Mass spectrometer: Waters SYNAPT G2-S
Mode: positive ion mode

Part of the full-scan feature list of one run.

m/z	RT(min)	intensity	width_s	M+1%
546.392	22.13	2.9e2	4	-
806.063	22.13	2.5e2	2	58
104.990	22.13	2.3e2	8	-
615.472	22.13	3.7e2	10	-
832.100	22.13	3.7e2	5	-
325.205	22.13	3.5e2	1	-
463.296	22.13	2.5e2	6	-
397.285	22.13	2.4e2	1	-
291.217	22.13	3.4e2	2	-
309.321	22.13	3.3e2	4	-
746.540	22.13	2.3e2	2	-
337.280	22.13	2.2e2	5	-
305.889	22.14	3.4e2	2	-
571.453	22.14	2.3e2	2	-
240.980	22.14	2.2e2	2	-
386.740	22.14	2.9e2	2	-
614.462	22.14	2.8e2	3	-
816.095	22.14	2.7e2	3	-
198.157	22.14	2.5e2	3	-
782.084	22.14	2.2e2	2	-
461.268	22.14	2.1e2	6	-
380.329	22.14	2.1e2	2	-
769.115	22.14	2.8e2	3	-
672.507	22.14	2.7e2	1	-
420.963	22.14	2.5e2	6	-
343.218	22.14	2.5e2	1	-
514.401	22.15	3.8e2	6	-
239.143	22.16	3.0e2	2	-
487.350	22.16	2.6e2	8	-
790.094	22.16	2.3e2	4	-
320.233	22.17	2.9e2	8	-
559.320	22.17	2.2e2	4	-
338.357	22.18	3.3e2	4	-
458.337	22.18	2.7e2	6	-
369.239	22.18	2.1e2	5	-
363.304	22.21	4.2e2	5	-
171.110	22.21	4.1e2	7	-
848.064	22.21	3.5e2	8	-
335.335	22.21	3.2e2	4	-
868.092	22.22	2.7e2	3	-
